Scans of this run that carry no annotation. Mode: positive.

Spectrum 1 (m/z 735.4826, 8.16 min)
idx,Mass,RelativeIntensity [%]
1,735.9395,1
2,735.8461,1
3,735.4833,100

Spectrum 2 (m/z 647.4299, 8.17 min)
idx,Mass,RelativeIntensity [%]
1,647.8597,1
2,647.7708,1
3,647.4313,100

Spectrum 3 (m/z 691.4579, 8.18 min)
idx,Mass,RelativeIntensity [%]
1,691.4586,100
2,463.2504,1

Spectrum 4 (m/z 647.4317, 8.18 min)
idx,Mass,RelativeIntensity [%]
1,647.4328,100
2,419.2235,1

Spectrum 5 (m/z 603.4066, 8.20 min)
idx,Mass,RelativeIntensity [%]
1,603.4078,100
2,375.1987,1

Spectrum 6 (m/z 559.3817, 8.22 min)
idx,Mass,RelativeIntensity [%]
1,559.3827,100
2,331.1729,1

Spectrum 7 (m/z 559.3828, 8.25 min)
idx,Mass,RelativeIntensity [%]
1,559.3837,100
2,331.1736,2

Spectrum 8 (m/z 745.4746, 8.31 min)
idx,Mass,RelativeIntensity [%]
1,745.4741,100
2,743.9514,1
3,384.2836,1
4,383.2804,3
5,184.0741,2

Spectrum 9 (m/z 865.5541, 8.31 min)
idx,Mass,RelativeIntensity [%]
1,865.5532,100
2,864.0186,1
3,863.5145,3
4,863.0080,1
5,862.5128,1
6,807.4556,1
7,605.5553,1
8,172.1416,1
9,171.1389,1
10,133.0866,1

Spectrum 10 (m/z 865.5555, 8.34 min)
idx,Mass,RelativeIntensity [%]
1,865.5549,100
2,864.0237,4
3,863.5179,8
4,863.0134,2
5,862.5135,3
6,808.4603,1
7,807.4572,2
8,747.4368,1
9,605.5551,1
10,171.1389,1

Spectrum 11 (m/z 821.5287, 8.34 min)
idx,Mass,RelativeIntensity [%]
1,821.5282,100
2,819.9957,1
3,819.4962,2
4,818.4887,1
5,171.1385,1

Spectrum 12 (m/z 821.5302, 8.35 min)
idx,Mass,RelativeIntensity [%]
1,821.5299,100
2,819.9972,1
3,819.4979,2
4,818.9930,1
5,818.4947,1
6,171.1394,1

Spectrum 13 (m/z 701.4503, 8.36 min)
idx,Mass,RelativeIntensity [%]
1,701.4499,100
2,699.9258,16
3,699.7416,2
4,699.4129,2
5,698.4135,2
6,689.1707,1
7,645.4211,2
8,227.2039,1
9,220.0382,2
10,133.0874,2

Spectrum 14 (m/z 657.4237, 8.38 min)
idx,Mass,RelativeIntensity [%]
1,657.4243,100
2,655.9009,25
3,655.7170,1
4,655.3904,2
5,601.3983,2
6,177.1142,2
7,144.0790,2
8,133.0873,3
9,124.0822,1
10,89.0616,3

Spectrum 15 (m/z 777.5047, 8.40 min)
idx,Mass,RelativeIntensity [%]
1,777.5046,100
2,775.9675,1
3,775.4741,1
4,721.4193,1
5,719.4365,1
6,661.3992,1
7,601.3790,1
8,184.0746,1
9,171.1396,1

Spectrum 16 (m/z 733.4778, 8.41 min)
idx,Mass,RelativeIntensity [%]
1,733.4782,100
2,731.4492,1

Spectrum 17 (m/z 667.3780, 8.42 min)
idx,Mass,RelativeIntensity [%]
1,667.3760,100
2,665.4035,30
3,608.3544,20
4,607.3521,54
5,605.3732,10
6,548.3348,12
7,547.3307,33
8,487.3078,15
9,427.2887,13
10,285.2605,14

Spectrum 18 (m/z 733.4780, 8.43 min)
idx,Mass,RelativeIntensity [%]
1,733.4779,100
2,731.4546,1

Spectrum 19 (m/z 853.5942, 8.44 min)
idx,Mass,RelativeIntensity [%]
1,853.5939,100
2,851.5659,4
3,851.4504,13
4,850.5601,5
5,849.5557,3
6,792.4409,1
7,791.4296,3
8,731.4097,1
9,307.2647,3
10,133.0864,1

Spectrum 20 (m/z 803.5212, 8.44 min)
idx,Mass,RelativeIntensity [%]
1,803.5204,100
2,801.5048,3
3,801.1180,1
4,800.5177,2
5,734.4805,1
6,733.4771,4
7,221.1403,1
8,177.1141,3
9,133.0865,6
10,89.0615,3

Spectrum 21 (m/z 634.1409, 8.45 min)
idx,Mass,RelativeIntensity [%]
1,634.1390,100
2,632.4069,13
3,632.0536,4
4,631.4165,25
5,630.4339,6
6,177.1144,3
7,166.0914,5
8,144.0789,5
9,133.0874,8
10,89.0616,7

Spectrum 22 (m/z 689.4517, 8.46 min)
idx,Mass,RelativeIntensity [%]
1,689.4517,100
2,687.4275,1

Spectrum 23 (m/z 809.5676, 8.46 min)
idx,Mass,RelativeIntensity [%]
1,809.5672,100
2,807.5359,4
3,806.5345,4
4,805.5336,3
5,751.4300,2
6,307.2656,2
7,184.0753,2
8,177.1130,1
9,146.9837,1
10,133.0879,1

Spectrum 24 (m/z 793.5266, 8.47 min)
idx,Mass,RelativeIntensity [%]
1,793.5311,100
2,791.9995,2
3,791.4936,4
4,790.4918,3
5,734.4258,2
6,733.4227,4
7,673.3992,2
8,185.0786,5
9,184.0751,26
10,133.0864,3

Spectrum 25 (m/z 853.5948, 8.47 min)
idx,Mass,RelativeIntensity [%]
1,853.5941,100
2,851.5634,8
3,851.4517,23
4,850.5647,7
5,849.5634,3
6,792.4352,2
7,791.4307,4
8,731.4136,2
9,307.2686,4
10,177.1145,2

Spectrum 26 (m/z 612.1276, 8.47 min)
idx,Mass,RelativeIntensity [%]
1,612.1262,67
2,610.3705,41
3,609.3677,100
4,550.3482,22
5,549.3447,56
6,490.3275,15
7,489.3239,46
8,429.3030,26
9,269.2495,8
10,133.0880,7

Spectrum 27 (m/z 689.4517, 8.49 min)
idx,Mass,RelativeIntensity [%]
1,689.4516,100
2,687.4277,1
3,545.3364,1
4,171.1402,1

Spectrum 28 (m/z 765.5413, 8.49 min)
idx,Mass,RelativeIntensity [%]
1,765.5412,100
2,763.5100,5
3,762.5087,4
4,761.5087,1
5,705.3907,1
6,307.2657,2
7,184.0751,4
8,177.1135,1
9,133.0876,2
10,89.0613,1

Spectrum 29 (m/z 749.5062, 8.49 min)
idx,Mass,RelativeIntensity [%]
1,749.5055,100
2,747.4767,3
3,746.9644,2
4,746.4695,3
5,745.9704,2
6,693.3885,5
7,633.3690,2
8,184.0755,7
9,177.0343,2
10,133.0878,3

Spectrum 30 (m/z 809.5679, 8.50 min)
idx,Mass,RelativeIntensity [%]
1,809.5689,100
2,807.5314,13
3,806.5399,10
4,805.5312,4
5,751.5308,3
6,751.4322,4
7,307.2671,4
8,184.0753,7
9,146.9843,4
10,133.0874,3

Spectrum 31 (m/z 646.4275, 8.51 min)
idx,Mass,RelativeIntensity [%]
1,646.4282,100
2,644.4026,2
3,643.4047,2
4,501.3080,2

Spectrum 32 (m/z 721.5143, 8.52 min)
idx,Mass,RelativeIntensity [%]
1,721.5148,100
2,719.4736,5
3,718.4844,4
4,663.4177,1
5,307.2663,2
6,177.1145,1
7,166.0927,1
8,144.0783,1
9,133.0872,2
10,89.0614,2

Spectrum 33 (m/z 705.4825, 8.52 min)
idx,Mass,RelativeIntensity [%]
1,705.4814,100
2,703.4446,2
3,702.9429,1
4,702.4489,4
5,701.9470,4
6,647.3842,3
7,587.3660,2
8,177.1141,2
9,133.0868,2
10,89.0604,1

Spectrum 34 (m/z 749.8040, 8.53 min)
idx,Mass,RelativeIntensity [%]
1,749.8030,100
2,747.9783,4
3,747.4739,8
4,746.5088,4
5,693.3920,5
6,691.4124,3
7,633.3766,3
8,184.0753,11
9,133.0864,3
10,89.0619,3

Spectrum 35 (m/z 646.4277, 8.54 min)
idx,Mass,RelativeIntensity [%]
1,646.4285,100
2,643.3984,2
3,501.3101,2
4,283.2660,2

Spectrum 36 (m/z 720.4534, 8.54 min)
idx,Mass,RelativeIntensity [%]
1,720.4506,100
2,718.4852,8
3,717.4807,17
4,716.9440,2
5,377.2183,1
6,307.2654,2
7,177.1133,2
8,144.0778,2
9,133.0877,4
10,89.0612,1

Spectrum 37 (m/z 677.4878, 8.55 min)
idx,Mass,RelativeIntensity [%]
1,677.4875,100
2,675.4379,5
3,674.4588,3
4,619.3706,1
5,307.2670,1
6,283.2653,1
7,177.1131,1
8,144.0778,1
9,133.0869,1
10,89.0613,1

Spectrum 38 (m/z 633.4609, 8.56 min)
idx,Mass,RelativeIntensity [%]
1,633.4609,100
2,631.4107,4
3,630.4306,2
4,630.1351,1
5,629.8857,1
6,307.2648,1
7,284.2692,1
8,283.2665,3
9,133.0872,1

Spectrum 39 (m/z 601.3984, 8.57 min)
idx,Mass,RelativeIntensity [%]
1,601.3982,100
2,599.3759,1
3,598.3695,1
4,457.2838,1
5,283.2656,2

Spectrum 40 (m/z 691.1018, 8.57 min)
idx,Mass,RelativeIntensity [%]
1,691.0997,100
2,689.4503,8
3,688.9239,2
4,688.4290,3
5,635.3837,7
6,633.4042,2
7,575.3625,4
8,515.3454,2
9,177.1137,2
10,133.0876,3

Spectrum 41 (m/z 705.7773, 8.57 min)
idx,Mass,RelativeIntensity [%]
1,705.7759,100
2,703.9505,2
3,703.4457,4
4,702.9364,1
5,702.4630,2
6,648.3874,1
7,647.3909,3
8,587.3643,2
9,133.0874,3
10,89.0611,1

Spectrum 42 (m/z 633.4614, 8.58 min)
idx,Mass,RelativeIntensity [%]
1,633.4606,100
2,631.4122,3
3,630.4282,2
4,307.2649,1
5,284.2689,1
6,283.2657,3
7,133.0872,1

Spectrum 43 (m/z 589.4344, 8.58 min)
idx,Mass,RelativeIntensity [%]
1,589.4340,100
2,587.3965,2
3,586.4063,1
4,307.2663,1
5,287.2793,1
6,284.2700,1
7,283.2658,5
8,133.0870,1
9,89.0608,1

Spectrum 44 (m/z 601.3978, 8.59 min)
idx,Mass,RelativeIntensity [%]
1,601.3982,100
2,599.8729,1
3,599.3724,3
4,598.8671,4
5,598.3662,6
6,457.2823,1
7,337.2086,1
8,319.1979,1
9,284.2697,1
10,283.2664,4

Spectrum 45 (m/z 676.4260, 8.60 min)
idx,Mass,RelativeIntensity [%]
1,676.4245,100
2,674.7463,2
3,674.4572,10
4,673.4540,24
5,672.9287,2
6,391.1985,1
7,177.1128,3
8,144.0786,2
9,133.0871,3
10,89.0604,1

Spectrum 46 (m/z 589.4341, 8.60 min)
idx,Mass,RelativeIntensity [%]
1,589.4341,100
2,587.4141,2
3,586.4050,1
4,307.2664,1
5,287.2743,1
6,284.2677,1
7,283.2661,7
8,133.0872,1
9,89.0622,1

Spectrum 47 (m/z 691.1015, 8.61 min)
idx,Mass,RelativeIntensity [%]
1,691.0997,100
2,689.4463,39
3,688.4293,7
4,636.3885,8
5,635.3825,51
6,633.4029,14
7,575.3615,26
8,573.3832,8
9,515.3406,17
10,455.3186,9

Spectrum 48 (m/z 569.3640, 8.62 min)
idx,Mass,RelativeIntensity [%]
1,569.3638,100
2,567.3932,34
3,566.3643,1
4,368.3579,1
5,284.2694,3
6,283.2664,14
7,269.2488,1
8,171.1390,1
9,133.0874,2
10,89.0613,2

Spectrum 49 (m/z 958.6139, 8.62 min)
idx,Mass,RelativeIntensity [%]
1,958.6131,100
2,957.0858,1
3,956.5338,3
4,956.1324,1
5,955.5266,9
6,954.5217,8
7,895.4993,2
8,894.5043,2
9,834.4787,1
10,133.0875,2

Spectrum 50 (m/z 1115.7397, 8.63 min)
idx,Mass,RelativeIntensity [%]
1,1115.7369,100
2,1113.7217,4
3,1113.6356,2
4,1112.6783,1
5,1112.6101,1
6,1112.1887,2
7,1111.7021,1
8,1111.5734,1
9,847.5482,1
10,283.2646,1

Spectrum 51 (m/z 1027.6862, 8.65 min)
idx,Mass,RelativeIntensity [%]
1,1027.6854,100
2,1025.5709,1
3,1024.5394,1
4,284.2686,1
5,283.2664,1

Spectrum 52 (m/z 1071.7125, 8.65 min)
idx,Mass,RelativeIntensity [%]
1,1071.7115,100
2,1069.6832,1
3,1069.5779,2
4,1068.5906,2
5,1067.5945,1
6,803.5159,1
7,284.2689,1
8,283.2658,1

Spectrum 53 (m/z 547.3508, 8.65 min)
idx,Mass,RelativeIntensity [%]
1,547.3506,100
2,545.4078,31
3,544.3479,1
4,489.3245,1
5,284.2690,3
6,283.2654,14
7,171.1398,1
8,133.0863,1
9,89.0611,1

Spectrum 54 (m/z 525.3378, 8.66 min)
idx,Mass,RelativeIntensity [%]
1,525.3372,100
2,523.3651,17
3,464.3118,2
4,463.3070,7
5,403.2867,5
6,284.2702,4
7,283.2661,18
8,142.0278,3
9,133.0878,1
10,89.0612,1

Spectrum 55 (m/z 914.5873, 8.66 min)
idx,Mass,RelativeIntensity [%]
1,914.5866,100
2,913.0563,1
3,912.5946,4
4,911.5828,8
5,910.5860,7
6,284.2698,2
7,283.2666,13
8,177.1141,2
9,133.0880,4
10,89.0607,2

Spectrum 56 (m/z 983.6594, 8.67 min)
idx,Mass,RelativeIntensity [%]
1,983.6595,100
2,981.5490,1
3,284.2703,1
4,283.2664,1

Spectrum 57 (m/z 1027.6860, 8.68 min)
idx,Mass,RelativeIntensity [%]
1,1027.6855,100
2,1025.5553,1
3,284.2698,1
4,283.2660,1

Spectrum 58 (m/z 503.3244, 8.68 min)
idx,Mass,RelativeIntensity [%]
1,503.3242,100
2,501.3817,11
3,500.8178,1
4,500.3154,1
5,285.2706,1
6,284.2697,4
7,283.2663,20
8,133.0869,1
9,89.0604,1

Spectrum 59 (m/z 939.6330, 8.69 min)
idx,Mass,RelativeIntensity [%]
1,939.6332,100
2,284.2696,1
3,283.2668,1

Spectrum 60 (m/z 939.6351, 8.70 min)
idx,Mass,RelativeIntensity [%]
1,939.6343,100
2,284.2697,1
3,283.2671,1

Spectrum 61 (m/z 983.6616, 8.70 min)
idx,Mass,RelativeIntensity [%]
1,983.6607,100
2,981.5538,1
3,284.2710,1
4,283.2668,1

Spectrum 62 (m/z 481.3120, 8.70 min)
idx,Mass,RelativeIntensity [%]
1,481.3115,100
2,479.3369,1
3,478.8059,1
4,478.3016,2
5,464.3948,2
6,285.2744,1
7,284.2704,10
8,283.2666,41
9,133.0871,2
10,89.0613,2

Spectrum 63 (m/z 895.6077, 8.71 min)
idx,Mass,RelativeIntensity [%]
1,895.6081,100
2,284.2700,1
3,283.2664,1

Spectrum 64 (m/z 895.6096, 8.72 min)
idx,Mass,RelativeIntensity [%]
1,895.6098,100
2,284.2707,1
3,283.2672,1

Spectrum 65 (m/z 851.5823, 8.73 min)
idx,Mass,RelativeIntensity [%]
1,851.5824,100
2,849.5532,1
3,849.0503,1
4,848.5500,1
5,283.2676,1

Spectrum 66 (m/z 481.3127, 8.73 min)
idx,Mass,RelativeIntensity [%]
1,481.3121,100
2,479.3417,2
3,478.8047,2
4,478.3025,2
5,464.3962,2
6,284.2709,6
7,283.2670,27
8,196.0885,1
9,133.0882,2
10,89.0612,1

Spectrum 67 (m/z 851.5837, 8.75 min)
idx,Mass,RelativeIntensity [%]
1,851.5845,100
2,284.2707,1
3,283.2672,1

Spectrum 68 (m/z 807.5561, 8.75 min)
idx,Mass,RelativeIntensity [%]
1,807.5567,100
2,805.0246,1
3,804.5228,1

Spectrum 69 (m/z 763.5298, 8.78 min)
idx,Mass,RelativeIntensity [%]
1,763.5308,100
2,760.4989,1

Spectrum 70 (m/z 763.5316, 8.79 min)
idx,Mass,RelativeIntensity [%]
1,763.5325,100
2,283.2680,1

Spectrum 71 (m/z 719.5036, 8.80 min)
idx,Mass,RelativeIntensity [%]
1,719.9568,1
2,719.8635,2
3,719.5052,100

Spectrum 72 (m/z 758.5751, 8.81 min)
idx,Mass,RelativeIntensity [%]
1,758.5748,4
2,741.5496,2
3,327.2937,1
4,285.2746,2
5,284.2717,21
6,283.2683,100
7,184.0766,2
8,177.1152,3
9,133.0883,7
10,89.0616,3

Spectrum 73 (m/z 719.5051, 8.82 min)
idx,Mass,RelativeIntensity [%]
1,719.5057,100
2,463.2601,1

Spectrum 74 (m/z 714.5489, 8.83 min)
idx,Mass,RelativeIntensity [%]
1,714.5474,3
2,697.5213,2
3,463.2611,2
4,327.2973,1
5,285.2746,2
6,284.2719,21
7,283.2684,100
8,177.1149,2
9,133.0883,5
10,89.0619,2

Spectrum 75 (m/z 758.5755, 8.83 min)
idx,Mass,RelativeIntensity [%]
1,758.5746,4
2,741.5492,2
3,327.2961,2
4,285.2747,2
5,284.2719,20
6,283.2684,100
7,184.0765,3
8,177.1159,3
9,133.0885,6
10,89.0619,3

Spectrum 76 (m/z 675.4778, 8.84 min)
idx,Mass,RelativeIntensity [%]
1,675.4788,100
2,419.2327,1

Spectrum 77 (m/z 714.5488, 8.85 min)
idx,Mass,RelativeIntensity [%]
1,714.5495,3
2,697.5215,2
3,463.2594,2
4,327.2949,1
5,285.2751,2
6,284.2722,20
7,283.2686,100
8,177.1153,3
9,133.0883,5
10,89.0618,3

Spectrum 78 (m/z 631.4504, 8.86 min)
idx,Mass,RelativeIntensity [%]
1,631.4515,100
2,375.2053,1

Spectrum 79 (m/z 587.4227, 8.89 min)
idx,Mass,RelativeIntensity [%]
1,587.4240,100
2,331.1794,1

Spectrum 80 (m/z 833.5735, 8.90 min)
idx,Mass,RelativeIntensity [%]
1,833.5732,100

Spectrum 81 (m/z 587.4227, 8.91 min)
idx,Mass,RelativeIntensity [%]
1,587.4236,100
2,331.1776,1

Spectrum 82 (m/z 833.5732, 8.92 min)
idx,Mass,RelativeIntensity [%]
1,833.5731,100

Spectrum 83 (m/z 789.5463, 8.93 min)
idx,Mass,RelativeIntensity [%]
1,789.5461,100
2,185.0797,1
3,184.0762,17

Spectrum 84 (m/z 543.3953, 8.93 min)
idx,Mass,RelativeIntensity [%]
1,543.3965,100
2,287.1514,1

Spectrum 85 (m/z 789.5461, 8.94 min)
idx,Mass,RelativeIntensity [%]
1,789.5466,100
2,185.0800,1
3,184.0763,16

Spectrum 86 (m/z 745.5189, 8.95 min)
idx,Mass,RelativeIntensity [%]
1,745.8848,1
2,745.5197,100

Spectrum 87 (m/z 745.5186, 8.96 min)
idx,Mass,RelativeIntensity [%]
1,745.5192,100
2,184.0762,1

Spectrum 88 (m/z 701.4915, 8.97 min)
idx,Mass,RelativeIntensity [%]
1,701.8461,1
2,701.4924,100

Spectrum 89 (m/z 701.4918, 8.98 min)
idx,Mass,RelativeIntensity [%]
1,701.8467,1
2,701.4921,100

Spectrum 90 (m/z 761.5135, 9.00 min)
idx,Mass,RelativeIntensity [%]
1,761.5134,100
2,759.4987,2
3,184.0760,2

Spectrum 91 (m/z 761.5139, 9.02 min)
idx,Mass,RelativeIntensity [%]
1,761.5139,100
2,759.4962,2
3,701.4914,1
4,184.0763,3

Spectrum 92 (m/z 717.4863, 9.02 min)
idx,Mass,RelativeIntensity [%]
1,717.4870,100
2,715.4717,2

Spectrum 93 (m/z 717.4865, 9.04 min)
idx,Mass,RelativeIntensity [%]
1,717.4867,100
2,715.4702,2

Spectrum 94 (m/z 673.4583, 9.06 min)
idx,Mass,RelativeIntensity [%]
1,673.4586,100
2,671.4404,2
3,670.9311,1
4,670.4256,1

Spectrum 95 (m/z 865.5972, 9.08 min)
idx,Mass,RelativeIntensity [%]
1,865.5973,100
2,863.5553,2
3,863.0656,1
4,862.5786,2
5,861.5904,1
6,807.4968,1
7,605.5578,2
8,298.2854,1
9,297.2820,1
10,133.0882,1

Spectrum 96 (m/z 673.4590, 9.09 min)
idx,Mass,RelativeIntensity [%]
1,673.4589,100
2,671.4411,2

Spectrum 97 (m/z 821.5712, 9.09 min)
idx,Mass,RelativeIntensity [%]
1,821.5708,100
2,819.5323,1
3,818.5618,1
4,817.5641,1
5,761.4586,1
6,298.2854,1
7,297.2819,1

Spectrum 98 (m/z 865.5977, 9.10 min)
idx,Mass,RelativeIntensity [%]
1,865.5969,100
2,863.5721,3
3,863.0576,1
4,862.5978,3
5,861.5921,2
6,807.4943,1
7,606.5652,1
8,605.5606,2
9,298.2855,1
10,297.2829,1

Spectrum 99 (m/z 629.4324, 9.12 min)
idx,Mass,RelativeIntensity [%]
1,629.4324,100
2,627.4127,2
3,626.9031,2
4,626.4009,3

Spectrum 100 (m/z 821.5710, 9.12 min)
idx,Mass,RelativeIntensity [%]
1,821.5711,100
2,819.5480,1
3,819.0353,1
4,818.5728,2
5,817.5764,1
6,761.4541,1
7,701.4356,1
8,298.2862,1
9,297.2823,1

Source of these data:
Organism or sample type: Homo sapiens
Instrument: maXis
Study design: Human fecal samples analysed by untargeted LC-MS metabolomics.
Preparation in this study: C18 reversed-phase UPLC coupled to Bruker Daltonics maXis Impact QTOF mass spectrometer.
Method: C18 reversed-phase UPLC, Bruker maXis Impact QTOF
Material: feces
Dataset: ONR - Human- QTOF
Keywords: human, fecal
Accession: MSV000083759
